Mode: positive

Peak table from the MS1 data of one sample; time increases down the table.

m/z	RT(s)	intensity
117.982	1120	3.4e1
263.871	1121	3.7e1
287.889	1123	3.9e1
491.745	1123	5.2e1
489.744	1124	5.0e1
493.751	1124	3.5e1
485.743	1124	5.2e1
382.840	1125	9.4e1
345.816	1126	5.8e1
182.989	1127	5.7e1
159.967	1128	7.3e1
223.065	1128	3.5e1
381.840	1128	5.3e1
385.835	1129	5.2e1
144.964	1129	3.6e1
380.839	1130	7.1e1
140.952	1130	4.0e1
486.743	1130	3.6e1
161.971	1130	4.5e1
344.811	1130	4.0e1
379.837	1131	4.4e1
159.970	1131	5.9e1
403.749	1132	3.7e1
257.850	1132	3.7e1
341.816	1132	6.6e1
339.818	1133	6.4e1
300.858	1133	4.0e1
345.815	1133	4.8e1
344.809	1134	3.6e1
490.740	1134	3.4e1
223.067	1135	3.9e1
340.818	1135	3.5e1
258.874	1137	4.7e1
491.750	1137	4.5e1
487.748	1137	4.1e1
248.865	1137	3.5e1
382.840	1137	8.3e1
117.960	1137	4.7e1
185.989	1137	3.9e1
117.939	1138	3.9e1
281.052	1138	6.5e1
381.844	1140	4.0e1
487.742	1140	3.9e1
339.818	1140	5.1e1
384.838	1141	5.7e1
386.842	1141	5.7e1
388.844	1142	3.4e1
341.812	1142	5.3e1
491.741	1143	3.8e1
297.080	1143	6.7e1
345.816	1143	4.3e1
381.840	1144	4.3e1
337.819	1144	4.1e1
383.845	1144	6.0e1
149.934	1144	4.6e1
258.877	1144	4.1e1
490.746	1144	3.5e1
147.955	1145	4.3e1
258.884	1145	4.3e1
248.863	1146	3.4e1
379.848	1147	3.8e1
144.963	1147	3.6e1
297.084	1148	8.2e1
383.835	1148	5.2e1
384.839	1149	5.5e1
343.817	1149	4.6e1
339.820	1149	5.4e1
117.935	1150	4.6e1
343.811	1151	4.4e1
223.066	1151	3.7e1
341.815	1151	5.2e1
339.814	1151	5.0e1
147.944	1152	7.9e1
117.962	1152	4.6e1
385.839	1153	4.6e1
300.863	1153	4.2e1
383.841	1153	5.2e1
146.957	1154	3.6e1
381.847	1154	4.4e1
144.962	1155	4.7e1
342.809	1155	4.5e1
345.813	1155	3.9e1
144.967	1156	4.3e1
339.817	1157	5.0e1
185.989	1157	4.1e1
142.991	1158	7.7e1
341.811	1158	4.9e1
116.955	1158	6.3e1
281.055	1159	4.8e1
382.843	1160	5.2e1
339.819	1163	5.6e1
159.969	1163	3.9e1
117.982	1163	3.7e1
490.742	1164	3.5e1
489.748	1165	3.9e1
487.746	1166	3.5e1
